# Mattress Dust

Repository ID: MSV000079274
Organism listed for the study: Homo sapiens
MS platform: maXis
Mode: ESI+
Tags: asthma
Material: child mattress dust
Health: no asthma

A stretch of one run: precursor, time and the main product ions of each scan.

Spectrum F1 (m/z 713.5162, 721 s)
s (over 25%):
713.514
w (up to 5%):
133.087,177.114,227.201,228.200,311.296,513.333,695.565,710.580,710.652

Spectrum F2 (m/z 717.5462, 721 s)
s (over 25%):
717.546
m (5 to 25%):
283.263,713.516,714.518,715.523
w (up to 5%):
284.268,715.454

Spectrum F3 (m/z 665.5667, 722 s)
s (over 25%):
309.277,311.293,663.543,665.566
m (5 to 25%):
227.200,283.260,284.263,312.296
w (up to 5%):
177.109,310.282,398.320

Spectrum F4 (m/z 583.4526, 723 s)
s (over 25%):
583.453
w (up to 5%):
229.206,326.307,580.490,581.442,581.493

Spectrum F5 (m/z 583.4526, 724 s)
s (over 25%):
583.453
w (up to 5%):
581.430

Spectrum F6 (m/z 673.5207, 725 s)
s (over 25%):
670.494,673.523
m (5 to 25%):
283.261,286.204,671.495
w (up to 5%):
255.230

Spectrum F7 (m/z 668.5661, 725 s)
s (over 25%):
283.262,311.293,665.566,666.574,666.631
m (5 to 25%):
133.085,227.201,228.202,284.266,309.276,310.277,312.297,668.572

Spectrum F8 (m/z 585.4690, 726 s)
s (over 25%):
585.469
m (5 to 25%):
583.452
w (up to 5%):
311.292

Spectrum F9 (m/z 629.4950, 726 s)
s (over 25%):
629.494
m (5 to 25%):
627.476
w (up to 5%):
283.263

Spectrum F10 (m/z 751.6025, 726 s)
s (over 25%):
751.602
m (5 to 25%):
309.276,749.031

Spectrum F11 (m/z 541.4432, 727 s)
s (over 25%):
541.443
m (5 to 25%):
539.426

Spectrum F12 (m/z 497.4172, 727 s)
s (over 25%):
497.417
m (5 to 25%):
494.565,495.567
w (up to 5%):
250.255,270.312,271.318

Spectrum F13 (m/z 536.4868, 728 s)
s (over 25%):
171.137,199.169,227.200
m (5 to 25%):
133.085,200.170,228.203

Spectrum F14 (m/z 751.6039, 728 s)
s (over 25%):
751.602
m (5 to 25%):
309.279,749.033

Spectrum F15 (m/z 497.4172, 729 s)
s (over 25%):
497.416
m (5 to 25%):
494.565,495.568
w (up to 5%):
270.314,271.318,298.345

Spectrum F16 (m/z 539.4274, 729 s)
s (over 25%):
539.427
m (5 to 25%):
228.195
w (up to 5%):
166.122,324.293,398.326

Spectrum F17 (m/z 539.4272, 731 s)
s (over 25%):
539.427
m (5 to 25%):
228.195,324.289
w (up to 5%):
154.158,229.195,350.300,398.325,399.325

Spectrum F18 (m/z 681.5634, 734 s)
s (over 25%):
681.562
m (5 to 25%):
171.137,199.169,227.201,311.295,325.309
w (up to 5%):
312.297,679.506

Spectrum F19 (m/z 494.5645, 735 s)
s (over 25%):
494.565
w (up to 5%):
270.315

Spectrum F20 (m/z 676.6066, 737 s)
s (over 25%):
283.263
m (5 to 25%):
227.201,255.231,256.236,269.246,284.265

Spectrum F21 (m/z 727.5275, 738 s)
s (over 25%):
727.531
m (5 to 25%):
724.532,725.545

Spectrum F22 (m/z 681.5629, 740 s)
s (over 25%):
681.563
m (5 to 25%):
227.199
w (up to 5%):
228.205,255.237,283.263,311.293,325.308,678.546,679.537

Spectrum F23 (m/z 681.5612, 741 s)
s (over 25%):
681.561
m (5 to 25%):
227.200
w (up to 5%):
311.295

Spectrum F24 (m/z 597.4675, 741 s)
s (over 25%):
597.469
w (up to 5%):
594.526,595.490

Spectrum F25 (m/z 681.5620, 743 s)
s (over 25%):
681.561
m (5 to 25%):
311.288
w (up to 5%):
227.199,283.263,325.309,398.367

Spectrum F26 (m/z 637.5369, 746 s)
s (over 25%):
637.538
m (5 to 25%):
227.198,283.263,284.263,309.278
w (up to 5%):
635.521

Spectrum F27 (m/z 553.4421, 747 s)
s (over 25%):
553.442
m (5 to 25%):
142.938

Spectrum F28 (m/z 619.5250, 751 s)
s (over 25%):
283.264,619.522
m (5 to 25%):
284.264,617.462

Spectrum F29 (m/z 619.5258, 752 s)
s (over 25%):
283.263,284.262,619.525
m (5 to 25%):
616.446,616.948

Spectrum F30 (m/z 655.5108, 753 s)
s (over 25%):
655.511
m (5 to 25%):
309.279
w (up to 5%):
653.499

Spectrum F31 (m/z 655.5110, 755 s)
s (over 25%):
655.511
m (5 to 25%):
309.280
w (up to 5%):
255.230,256.235,653.534

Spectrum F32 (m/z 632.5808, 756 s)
s (over 25%):
283.262,284.265
m (5 to 25%):
255.232,297.282

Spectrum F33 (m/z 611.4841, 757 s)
s (over 25%):
611.485
w (up to 5%):
283.261

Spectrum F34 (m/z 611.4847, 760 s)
s (over 25%):
611.486
w (up to 5%):
283.264

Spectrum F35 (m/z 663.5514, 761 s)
s (over 25%):
663.552
w (up to 5%):
309.276,310.281,311.292

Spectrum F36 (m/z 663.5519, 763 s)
s (over 25%):
663.551
w (up to 5%):
309.281,310.278,311.292

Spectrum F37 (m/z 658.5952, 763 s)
s (over 25%):
309.278,310.283
m (5 to 25%):
281.247,655.507
w (up to 5%):
295.261,656.509

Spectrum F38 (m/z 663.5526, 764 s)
s (over 25%):
663.552
w (up to 5%):
310.284,311.294

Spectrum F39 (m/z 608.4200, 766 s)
s (over 25%):
608.420
m (5 to 25%):
282.278,283.261,310.312,354.338,371.361,606.511

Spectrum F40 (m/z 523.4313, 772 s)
s (over 25%):
523.431
m (5 to 25%):
250.255
w (up to 5%):
238.249,251.256,520.577

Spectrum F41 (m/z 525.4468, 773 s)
s (over 25%):
523.431,525.447
m (5 to 25%):
522.594,523.597
w (up to 5%):
250.251,251.257,264.269

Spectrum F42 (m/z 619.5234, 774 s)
s (over 25%):
619.524
m (5 to 25%):
269.246,283.259
w (up to 5%):
227.203

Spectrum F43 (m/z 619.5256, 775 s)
s (over 25%):
619.527
m (5 to 25%):
227.201,255.229,283.259
w (up to 5%):
284.266

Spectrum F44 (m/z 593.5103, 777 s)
s (over 25%):
593.510
w (up to 5%):
591.605

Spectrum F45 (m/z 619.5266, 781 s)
s (over 25%):
619.526
w (up to 5%):
269.250,310.281,617.502

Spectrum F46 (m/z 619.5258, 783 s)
s (over 25%):
619.526
w (up to 5%):
310.282

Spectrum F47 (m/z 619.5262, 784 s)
s (over 25%):
619.526
w (up to 5%):
255.230

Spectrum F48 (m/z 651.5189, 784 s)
s (over 25%):
651.517
m (5 to 25%):
297.275,311.294,648.565,649.541

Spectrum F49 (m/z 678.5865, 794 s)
s (over 25%):
255.231,283.263
m (5 to 25%):
227.198,256.235,284.267,676.979,678.587

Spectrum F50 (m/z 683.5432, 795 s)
s (over 25%):
683.542
w (up to 5%):
284.269,311.295

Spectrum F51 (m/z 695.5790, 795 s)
s (over 25%):
695.581
m (5 to 25%):
283.265,311.289

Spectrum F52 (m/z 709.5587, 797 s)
s (over 25%):
709.558
w (up to 5%):
310.286,707.566

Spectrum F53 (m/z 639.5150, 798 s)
s (over 25%):
639.516
m (5 to 25%):
283.261,311.293
w (up to 5%):
284.264,307.265,312.295,637.521

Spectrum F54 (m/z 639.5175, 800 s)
s (over 25%):
639.518
w (up to 5%):
283.263,284.265,285.272,311.295,312.298,637.516

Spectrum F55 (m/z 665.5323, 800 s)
s (over 25%):
665.533
m (5 to 25%):
309.278,311.294,663.542

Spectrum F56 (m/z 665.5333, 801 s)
s (over 25%):
665.535
w (up to 5%):
309.278,310.281,311.295,663.547

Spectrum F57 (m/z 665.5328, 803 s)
s (over 25%):
665.532
m (5 to 25%):
311.293,439.206,495.266,551.335
w (up to 5%):
309.278,310.280,383.141,496.270,552.328,607.392,663.452,663.548

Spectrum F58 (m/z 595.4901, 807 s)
s (over 25%):
595.491
w (up to 5%):
593.513

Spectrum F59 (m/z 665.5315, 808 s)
s (over 25%):
665.533
m (5 to 25%):
309.279,311.293,495.266,496.264,551.323,552.332,607.394,608.396
w (up to 5%):
312.299,383.138,439.202

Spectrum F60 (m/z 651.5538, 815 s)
s (over 25%):
651.553
m (5 to 25%):
269.247,270.248,297.280,648.528
w (up to 5%):
283.267,298.279,649.532
